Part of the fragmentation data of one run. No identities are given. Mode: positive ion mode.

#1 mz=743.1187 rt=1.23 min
105.0714 186
106.0751 119
122.0985 383
160.0387 103
294.1506 126
459.0215 139
477.9746 99
540.0070 116
586.1428 99
621.6397 103
622.0304 999
623.0344 166
670.1742 99
699.0083 101

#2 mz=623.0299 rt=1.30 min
101.0770 789
102.0566 999
105.0688 710
212.0608 789
231.0622 763
247.1240 723
252.9297 841
270.0003 907
323.9871 736
355.1044 775
441.0347 710
457.0757 749
477.9992 972
558.0209 815

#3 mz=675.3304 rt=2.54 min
95.0616 67
102.0614 78
140.0824 62
185.0885 62
236.0965 75
241.1278 151
242.1389 63
269.1214 101
286.1492 79
332.1431 164
424.1822 63
546.2919 73
658.2999 243
675.3326 999

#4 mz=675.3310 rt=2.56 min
157.1062 81
215.1397 92
235.1164 50
241.1284 101
269.1232 88
332.1478 48
382.2165 49
425.1621 50
483.2484 56
546.2919 94
547.2927 53
657.3329 46
658.3083 95
675.3320 999

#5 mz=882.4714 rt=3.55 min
226.1216 135
496.2745 130
544.2777 511
545.2823 264
546.2825 156
599.3170 171
656.3613 182
657.3492 145
673.3397 115
698.3853 126
716.3948 119
864.4622 116
865.4552 182
882.4739 999

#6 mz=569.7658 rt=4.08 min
169.1316 232
197.1216 196
211.1469 208
360.1954 201
439.1953 200
441.2101 435
441.7163 290
473.2777 518
525.2616 738
525.7611 674
526.2599 552
561.2534 435
561.7546 454
569.7650 999

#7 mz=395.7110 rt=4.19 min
91.0549 191
115.0901 222
120.0798 527
136.0771 731
147.0421 313
155.0813 327
217.1344 999
218.1360 367
229.1538 918
233.1283 278
245.1258 649
261.1229 443
290.1554 336
376.2537 243

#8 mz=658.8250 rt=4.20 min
116.0717 375
199.1464 278
217.1337 230
227.1037 342
229.1518 168
245.1344 204
249.1156 176
263.1381 246
360.1925 999
362.1880 227
366.2187 180
389.2157 177
487.1940 168
537.2779 165

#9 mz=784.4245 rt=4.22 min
169.1346 251
197.1276 284
227.1050 216
245.1293 343
263.1408 186
326.1748 295
344.1780 999
361.1882 201
383.2282 223
413.2543 199
427.2591 426
441.2538 236
476.1588 214
588.3010 286

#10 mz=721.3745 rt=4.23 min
126.0555 197
178.0495 145
186.0718 168
204.0878 191
244.1315 242
250.1021 135
261.1494 166
274.0928 434
276.0965 134
360.1913 999
361.1960 278
388.1383 134
427.2536 145
452.2061 137

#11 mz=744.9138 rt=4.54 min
229.1533 999
230.1564 128
233.1286 241
261.1191 277
338.1331 177
376.1821 522
437.2031 534
469.2415 290
530.2962 145
550.2875 246
551.2913 250
624.8896 162
632.3031 256
633.3117 132

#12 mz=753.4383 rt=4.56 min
169.1308 136
229.1500 220
230.1207 142
244.1340 207
310.2101 138
332.1385 138
359.1501 161
360.1897 999
361.1888 295
409.2028 151
431.2079 149
437.2007 181
605.3885 159
624.3811 151

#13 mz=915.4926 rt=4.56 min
230.1172 210
289.1547 323
342.1469 193
344.1723 188
383.2273 999
426.1412 162
429.2451 193
505.2867 166
533.2750 285
599.8497 169
627.3467 319
628.3502 234
911.9668 166
915.4904 263

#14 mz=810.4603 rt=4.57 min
121.0272 137
122.1034 152
244.1309 137
245.1402 159
360.1900 999
441.2514 189
540.2328 139
578.2596 146
579.5271 150
580.8486 139
624.7438 171
637.2778 152
661.1899 173
684.2626 168

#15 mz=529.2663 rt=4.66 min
85.0521 104
97.8811 97
146.0632 99
212.0669 94
226.0108 118
227.1186 883
229.1540 405
230.1559 144
255.1125 999
256.1144 599
260.1353 99
283.1078 227
377.1995 94
410.9541 101

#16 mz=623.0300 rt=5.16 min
124.0776 850
201.0481 654
230.1538 769
233.7932 895
263.1449 758
266.2011 677
326.2006 999
398.1823 919
476.4233 815
477.9736 746
486.7405 700
495.2243 746
518.0747 861
533.0544 815

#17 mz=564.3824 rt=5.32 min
132.9897 432
140.0831 403
149.0063 345
162.0893 391
173.0895 339
236.9342 350
249.9320 339
293.1414 391
295.2418 350
310.0178 438
358.9584 356
378.9423 368
414.9877 356
564.3753 999

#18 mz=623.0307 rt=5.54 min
146.0942 617
193.0975 572
197.1378 527
211.0257 509
291.9343 554
293.2060 490
294.9207 527
315.2091 500
320.9741 490
404.9012 518
536.9300 654
545.3556 500
621.4196 590
623.0344 999

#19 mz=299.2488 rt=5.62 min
91.0595 84
95.0635 70
97.9694 77
127.0601 69
136.1002 70
142.9610 70
145.0460 82
147.9646 80
154.0643 168
173.1055 115
223.0436 70
231.1074 70
232.1112 999
299.2517 94

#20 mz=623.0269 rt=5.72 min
88.0496 783
149.0135 715
158.0849 999
189.0088 945
302.8628 823
304.9629 715
354.9467 797
357.2914 702
414.9711 878
423.1097 851
470.9750 837
501.8946 810
621.4204 878
623.0268 797

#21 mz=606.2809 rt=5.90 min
72.0822 106
85.0960 113
95.0868 101
135.1140 118
193.1334 127
219.2126 113
237.2224 99
291.0002 103
311.2556 999
312.2569 207
344.0582 108
346.1189 106
517.1559 101
526.2279 101

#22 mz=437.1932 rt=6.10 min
84.9091 69
90.0910 72
102.0969 69
131.0870 72
141.1086 74
193.0231 62
195.8338 86
229.1235 67
287.2324 81
317.1040 72
318.0499 68
349.1697 72
359.8330 67
437.1918 999

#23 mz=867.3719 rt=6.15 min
437.1956 55
453.1678 999
453.2219 46
454.1699 309
455.1706 111
456.1654 39

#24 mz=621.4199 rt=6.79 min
101.0628 413
131.0753 533
137.0549 333
197.9310 420
282.8652 433
304.1024 333
333.2369 366
380.9566 480
420.1461 400
457.7340 386
480.2001 413
567.2313 366
593.6527 460
621.4199 999

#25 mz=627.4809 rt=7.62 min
277.2168 87
279.1698 98
286.9087 78
325.2348 999
325.7462 77
326.2399 175
326.8342 100
327.2369 118
350.2957 79
380.8716 79
383.1718 79
388.9684 79
396.0576 78
413.2722 77

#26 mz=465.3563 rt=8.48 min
69.8900 102
78.0174 78
86.0985 77
121.0692 74
132.0997 75
151.0227 98
242.9609 108
310.3126 75
311.2954 110
353.2589 83
368.3579 100
405.3143 83
463.3008 112
465.3586 999

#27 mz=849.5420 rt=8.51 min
225.2212 208
274.9689 117
323.1047 142
337.0924 109
338.3272 140
353.2709 154
354.2715 206
453.0482 123
519.2617 999
520.2625 481
520.3087 140
551.5004 175
552.5036 175
846.6891 107

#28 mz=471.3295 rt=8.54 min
102.0909 132
142.9518 166
171.1207 147
188.0512 130
200.9552 128
213.0117 143
251.0455 350
251.0965 141
284.9025 130
307.1104 359
353.2662 195
363.1704 333
469.3086 231
471.3288 999

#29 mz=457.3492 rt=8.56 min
107.9639 100
140.0764 64
148.0642 121
158.1929 72
184.8942 86
255.0498 107
266.8830 78
277.2044 64
289.1024 78
291.7822 93
413.2855 86
428.0406 69
436.5010 81
457.3499 999

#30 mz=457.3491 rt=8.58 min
105.0730 83
137.1343 111
150.1442 109
151.0420 121
176.0892 98
198.8890 136
223.2279 98
237.1945 98
314.1620 122
360.1837 89
363.4204 107
369.4175 85
454.5125 87
457.3489 999

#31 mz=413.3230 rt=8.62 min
102.0546 127
121.1061 176
125.0603 137
171.9928 78
172.0658 119
177.1644 125
242.8457 123
249.1469 100
273.2528 94
301.1393 86
373.2443 82
373.2942 105
410.4323 98
413.3245 999

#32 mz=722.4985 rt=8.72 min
168.1044 104
229.1565 112
357.2017 82
495.2587 117
551.5110 131
552.3353 123
578.5375 116
607.3947 323
608.4012 101
663.4540 158
685.4320 999
686.4402 123
687.4406 89
719.4937 123

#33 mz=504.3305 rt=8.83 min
163.1098 122
181.1225 157
206.1228 120
209.1333 172
236.1273 397
238.1421 145
254.1364 397
255.1379 244
332.1832 141
387.0510 139
392.2030 157
444.3119 263
445.3060 205
504.3300 999

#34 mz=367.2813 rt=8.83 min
97.1059 135
111.0489 355
121.0889 178
122.0578 346
184.8944 211
201.0259 279
281.1973 226
284.2390 240
324.3271 999
325.3306 624
327.2345 178
327.3316 139
328.3862 154
352.3500 168

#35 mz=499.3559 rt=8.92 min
112.0396 144
149.0987 127
184.8864 122
206.1169 103
207.1196 118
263.1771 112
273.1512 114
285.2682 114
298.2608 112
335.2171 155
389.7652 116
399.2294 129
497.3171 127
499.3602 999

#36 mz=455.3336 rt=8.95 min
109.0924 106
132.0995 99
173.0871 113
176.0657 84
181.1023 89
184.8832 85
202.1122 112
285.2683 171
301.1292 94
339.3770 92
369.2955 87
410.3039 78
434.1529 98
455.3325 999

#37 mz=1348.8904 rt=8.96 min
155.0680 83
455.7597 88
555.7955 99
577.5200 106
645.6520 73
664.4531 107
685.0859 76
685.4374 999
685.8561 78
686.4410 736
687.4408 139
704.4363 71
724.9390 68
1348.8820 106

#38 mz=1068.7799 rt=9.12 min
223.0738 130
226.9533 132
306.2148 128
345.6610 159
403.3183 318
406.3273 999
407.2053 178
407.3305 279
408.3282 171
409.2216 128
409.3020 132
663.4478 147
685.4322 344
686.4477 323

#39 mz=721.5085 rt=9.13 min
184.8972 83
198.1363 87
495.2654 285
551.3264 532
552.3325 213
577.5228 135
578.5205 135
607.3922 459
608.3936 140
663.4561 353
664.4591 201
665.4446 89
685.4362 999
686.4263 144

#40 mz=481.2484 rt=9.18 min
86.1095 150
95.0888 155
116.0497 129
135.8709 134
170.9829 138
203.1790 145
227.1988 129
235.0533 131
275.0899 122
300.1021 117
309.1284 148
375.1944 126
425.1852 267
481.2477 999

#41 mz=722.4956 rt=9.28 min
495.2693 86
532.4121 27
551.3256 124
551.5046 35
552.3318 57
552.5076 32
607.3842 162
608.4004 62
663.4553 92
664.4576 37
685.4337 999
685.5187 59
686.4368 188
690.1912 31

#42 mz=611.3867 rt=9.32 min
87.0429 375
89.0599 139
145.0860 141
200.1216 154
258.2402 139
279.1367 139
371.2421 150
413.2845 152
417.2301 238
425.1776 148
574.8279 218
595.4878 161
609.3648 297
611.3862 999

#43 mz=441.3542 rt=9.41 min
102.0989 96
134.9987 107
152.1189 83
167.0443 80
184.8859 75
230.0844 78
282.1676 78
352.6730 92
399.2334 99
399.2652 92
418.6530 95
438.4935 125
439.3751 95
441.3498 999

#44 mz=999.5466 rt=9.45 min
168.0427 91
335.1857 102
337.1041 999
338.1069 352
338.3396 305
339.1038 205
340.9608 108
357.1193 91
471.0968 102
616.6227 99
685.4333 139
685.5750 97
686.4453 134
687.4488 97

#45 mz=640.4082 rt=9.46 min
88.0515 151
133.0889 139
136.0537 134
172.8069 137
175.1326 159
200.1326 198
203.1390 134
233.9112 164
237.2155 142
244.1877 137
332.2917 166
371.1574 134
414.2626 139
640.4017 999

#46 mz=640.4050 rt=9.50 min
87.0457 290
93.0698 153
166.0818 161
188.1052 188
200.1222 540
203.1281 380
210.1283 178
211.0970 257
249.1340 157
283.2633 155
637.3918 271
638.3895 302
638.6063 211
640.4027 999

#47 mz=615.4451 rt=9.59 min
89.0620 241
144.0808 116
166.0850 93
176.0658 96
177.1170 109
184.8808 126
285.2015 93
345.0924 96
479.0006 87
482.1907 87
483.3525 86
590.4434 97
612.3708 86
615.4453 999

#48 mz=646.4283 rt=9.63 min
234.1493 181
235.1309 75
241.1075 105
262.1417 116
280.1537 162
414.2654 86
472.2626 101
474.2798 133
475.2805 93
534.2993 107
586.4115 264
587.4244 110
644.4128 138
646.4274 999

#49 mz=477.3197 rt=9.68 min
105.0713 119
137.0952 105
153.0569 295
154.0535 192
261.0216 103
309.1271 101
311.2930 412
362.1759 105
366.2024 185
408.2017 128
475.2803 116
475.3882 107
475.4337 210
477.3204 999

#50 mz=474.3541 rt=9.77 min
125.0581 126
125.0982 115
135.0471 153
140.9574 115
153.0514 264
155.0654 125
173.1183 110
276.1854 113
289.1458 123
362.2295 584
394.2639 110
441.3397 119
471.3272 123
474.3551 999

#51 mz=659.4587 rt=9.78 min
269.1425 94
353.2067 92
417.2648 122
439.2016 231
495.2657 999
496.2568 113
499.2090 96
547.3302 144
551.3310 668
552.3345 101
577.4544 144
600.4391 147
607.3927 522
659.4608 687

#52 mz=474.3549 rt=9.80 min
107.9678 66
135.0448 62
153.0513 85
155.0703 62
157.0845 61
171.0633 121
175.1119 63
283.2370 70
361.1900 75
362.2303 485
363.2346 206
444.2805 78
471.3572 68
474.3545 999

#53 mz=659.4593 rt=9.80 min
269.1574 103
333.1413 179
417.2745 132
439.2038 309
465.3385 137
495.2646 755
549.3370 100
551.3260 999
577.4628 123
599.4427 208
600.4529 92
607.3934 632
657.4422 88
659.4624 611

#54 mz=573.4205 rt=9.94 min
117.0861 151
132.0992 238
133.0881 154
247.1045 240
248.0868 158
331.2273 256
332.2450 154
359.2298 165
362.9084 149
400.2432 217
461.2943 280
462.2621 154
462.2972 196
573.4199 999

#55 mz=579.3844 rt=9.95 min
129.0576 171
193.0835 283
204.1375 164
218.1540 162
283.2607 144
298.2755 174
421.4348 152
466.2346 166
467.2662 318
467.3280 169
518.4492 149
576.4266 201
577.3690 313
579.3843 999

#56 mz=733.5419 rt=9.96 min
101.0610 78
113.1322 104
117.0892 119
145.0844 81
283.2537 77
407.3051 75
429.2728 78
475.2955 81
551.3272 201
592.5352 76
663.4520 77
692.8601 75
731.4848 99
733.5445 999

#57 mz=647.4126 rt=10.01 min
126.1338 154
175.1303 141
176.1171 123
196.8700 130
230.0844 128
235.1310 342
263.1262 287
281.1393 353
299.1436 188
587.3828 244
588.3972 186
645.4092 153
645.4894 999
647.4131 713

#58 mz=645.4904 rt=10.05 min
88.0480 96
105.0669 87
133.0861 81
148.9337 67
157.0970 91
162.9029 76
176.0708 67
205.1133 85
233.1705 69
385.2728 72
496.3265 88
587.3928 84
642.5643 71
645.4896 999

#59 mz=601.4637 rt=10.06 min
96.8786 78
117.0584 88
133.0907 92
205.0820 82
286.2058 81
312.8809 76
313.1658 84
435.4628 88
470.7733 74
517.3737 76
545.3656 81
598.4058 95
599.5173 121
601.4626 999

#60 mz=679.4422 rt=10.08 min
222.0917 225
237.0710 351
239.0899 420
495.2647 373
551.3284 864
552.3387 266
607.3884 445
608.4008 254
612.6349 222
617.3903 241
619.4124 341
663.4569 385
677.4187 677
679.4351 999

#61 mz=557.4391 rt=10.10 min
89.0581 35
105.0689 42
167.1497 41
286.2798 37
296.6785 34
327.1942 35
418.3765 34
494.3178 41
497.7491 35
541.4544 34
554.3848 38
554.8719 38
555.3925 47
557.4402 999

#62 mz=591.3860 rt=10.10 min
165.0580 219
193.0486 187
213.0766 161
214.0877 223
219.8903 163
236.1731 159
282.2745 155
285.1259 155
310.3097 269
479.2560 404
481.2781 151
531.3696 358
589.4190 227
591.3844 999

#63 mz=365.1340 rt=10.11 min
140.0668 891
156.1417 594
170.1507 675
183.0148 621
185.8901 580
195.1196 999
199.1472 783
254.2564 567
260.2250 810
292.2948 702
307.9913 688
324.3203 594
350.3037 675
362.3413 648

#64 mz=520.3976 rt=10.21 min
149.1035 153
190.1221 197
191.1111 337
204.1040 155
232.1314 377
232.1761 155
250.1439 999
251.1454 266
278.1396 578
296.1488 328
297.1617 157
408.2741 235
517.3320 182
520.3997 609

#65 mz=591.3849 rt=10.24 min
177.0890 229
195.0605 160
199.1300 157
211.0560 317
213.0726 340
310.3081 451
367.1319 189
479.2610 179
480.2501 159
481.2678 174
531.3702 151
533.3806 327
589.4352 206
591.3814 999

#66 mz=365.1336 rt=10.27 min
82.9442 633
103.0957 802
105.0343 605
107.0857 760
113.0605 872
165.0923 492
183.1843 999
184.1731 647
258.2822 816
263.1321 886
303.2650 619
324.3347 859
350.3336 619
363.2048 774

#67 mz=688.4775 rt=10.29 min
133.0863 57
245.1752 55
251.0935 71
269.1050 59
308.1519 142
516.3352 94
573.3861 57
576.3596 57
577.3600 64
628.4504 271
629.4562 55
685.4339 328
686.4479 199
688.4770 999

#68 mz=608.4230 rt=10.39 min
186.1236 312
199.0970 289
223.0800 285
233.1769 280
237.1124 276
338.7955 294
399.2739 294
421.2611 312
446.7236 276
476.3027 276
567.8400 280
605.4066 954
606.4046 999
608.4194 863

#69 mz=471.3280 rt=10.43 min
135.1140 122
176.0732 122
195.1387 162
227.2015 143
235.1261 160
272.8060 129
297.1884 124
312.0863 127
338.3336 129
343.1259 127
365.2262 124
385.1669 166
469.3819 286
471.3290 999

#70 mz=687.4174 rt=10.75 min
117.0911 202
201.1221 112
210.0489 100
258.1648 116
283.1512 120
293.1223 102
389.2567 183
410.2852 100
539.3537 103
609.6302 105
629.3769 103
684.4551 165
685.4368 483
687.4207 999

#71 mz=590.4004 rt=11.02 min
186.1221 136
199.1277 136
216.9263 176
228.9824 136
244.1647 160
291.2244 168
297.1104 143
366.1396 147
419.7607 145
459.3150 153
587.5489 999
588.3849 143
588.5511 619
590.3986 390

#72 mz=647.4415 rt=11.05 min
115.0706 164
123.0408 171
132.9871 226
141.0114 152
230.1169 159
241.1320 189
331.2077 159
434.2939 209
462.2763 174
535.3197 174
539.5994 179
644.5563 164
645.4969 370
647.4435 999

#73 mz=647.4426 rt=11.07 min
87.0451 142
135.0928 149
149.0655 153
211.0583 136
229.0668 244
245.1149 274
304.1473 144
475.2997 176
490.3476 272
535.3080 191
536.3232 142
645.4878 136
645.5638 151
647.4406 999

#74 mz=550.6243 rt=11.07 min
132.9915 124
178.9597 142
220.1312 126
227.1139 118
298.9964 120
312.1521 120
313.1819 381
352.3851 122
385.1775 132
394.9732 118
460.4252 126
547.4288 266
547.5195 151
550.6242 999

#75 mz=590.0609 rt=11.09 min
105.0727 102
117.0914 115
184.8853 114
188.1023 118
218.9208 123
254.2809 104
328.3232 115
430.2809 109
541.5821 107
587.4446 156
587.4893 128
587.5437 999
588.3892 151
588.5554 474

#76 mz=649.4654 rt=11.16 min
80.9539 74
142.9399 73
213.0765 122
229.0711 102
305.2692 77
352.2374 78
422.8409 73
426.2212 81
458.9056 74
536.4287 122
537.3409 317
628.9658 88
647.4493 648
649.4636 999

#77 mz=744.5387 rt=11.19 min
77.1122 144
131.0347 171
150.9346 146
175.0331 162
195.0071 333
199.1388 146
203.1309 141
215.8850 155
359.2226 139
596.6225 137
653.2361 137
682.1701 139
742.5191 639
744.5363 999

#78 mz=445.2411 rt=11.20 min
81.0720 120
107.1124 109
146.9969 161
176.0768 137
236.1610 109
244.8421 124
246.0692 137
313.1940 135
341.1969 210
353.2306 144
360.3236 118
399.2300 360
443.3973 184
445.2392 999

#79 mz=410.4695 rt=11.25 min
174.0159 86
177.0130 75
184.9770 124
214.2526 159
216.8488 95
242.2827 113
269.1042 78
270.3056 84
284.2907 113
285.3274 115
335.1805 80
371.1601 97
408.3432 76
410.4700 999

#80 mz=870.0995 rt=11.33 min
66.9014 284
87.0426 526
117.0955 288
175.1323 370
200.1221 999
203.1286 732
214.1365 275
229.1444 284
287.1856 386
303.2033 288
314.2510 341
367.2744 341
867.0800 271
870.1019 374

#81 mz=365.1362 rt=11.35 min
97.0843 999
162.0464 733
184.8889 566
213.0119 982
241.0405 682
263.1646 849
277.1416 799
312.3401 699

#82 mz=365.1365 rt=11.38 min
90.9744 396
151.0983 330
162.0490 231
183.1870 355
212.0959 264
251.1375 289
261.3005 396
324.3301 999
327.2232 314
345.8200 471
349.3186 438
363.1707 256
363.3640 479
365.1353 305

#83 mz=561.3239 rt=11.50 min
118.0839 203
134.0228 192
139.0680 196
282.2831 213
448.5165 206
451.3014 344
493.0035 233
493.2640 196
512.2247 223
558.4744 304
559.3761 692
559.4337 432
559.5098 999
561.3190 614

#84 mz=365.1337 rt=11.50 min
95.0864 820
140.0096 611
158.9655 745
162.0507 656
183.1848 447
228.9479 999
349.3129 492

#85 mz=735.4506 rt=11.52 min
88.1078 117
115.0732 134
118.0846 138
151.1546 134
211.9542 134
232.1307 142
283.2656 140
371.2276 179
435.3015 130
485.0978 128
619.5171 124
733.4088 177
733.5490 241
735.4491 999

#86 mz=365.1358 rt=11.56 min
109.1006 505
135.1140 433
174.0926 402
184.1701 577
184.8884 371
201.0986 577
203.1816 402
214.9889 566
231.1045 844
254.0818 598
259.1099 556
324.1516 371
349.3142 566
365.1389 999

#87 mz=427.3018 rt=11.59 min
90.9761 205
107.9698 150
122.1078 141
177.0717 173
206.9048 171
239.0932 166
271.1339 159
311.2939 143
325.3409 138
376.0452 145
384.8196 145
424.4977 175
425.3614 323
427.3006 999

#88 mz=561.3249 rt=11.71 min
80.9487 220
82.9443 148
95.0134 159
175.0939 131
226.9566 205
242.2737 135
258.9891 135
265.1065 150
501.3090 128
515.2155 137
559.3840 557
559.4720 187
559.5161 999
561.3290 755

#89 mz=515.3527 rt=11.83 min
253.1571 169
255.2267 162
256.2625 162
270.2507 149
350.3996 165
379.0579 169
385.4514 152
389.2622 234
394.8476 191
445.4622 182
483.7529 188
513.4120 454
513.5181 156
515.3517 999

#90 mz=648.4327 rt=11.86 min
98.1029 63
103.0749 71
113.0619 79
117.0910 59
203.0080 60
266.8488 85
559.3412 63
608.4166 999
608.5165 73
609.4193 450
610.4213 117
645.4839 128
646.4207 62
648.4317 135

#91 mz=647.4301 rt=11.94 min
165.1771 119
190.1585 568
190.1841 156
191.1629 199
199.1703 114
351.3102 121
443.1559 107
584.4603 104
608.4258 999
609.4258 234
645.4190 139
645.4769 206
645.5161 140
647.4308 351

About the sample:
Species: Pseudomonas aeruginosa
Mass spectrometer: maXis
Study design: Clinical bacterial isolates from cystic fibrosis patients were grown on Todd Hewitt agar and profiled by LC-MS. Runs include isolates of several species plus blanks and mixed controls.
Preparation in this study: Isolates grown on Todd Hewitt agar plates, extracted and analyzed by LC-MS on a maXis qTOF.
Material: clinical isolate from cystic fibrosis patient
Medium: Todd Hewitt agar
Study: CF Strains Todd Hewitt Agar
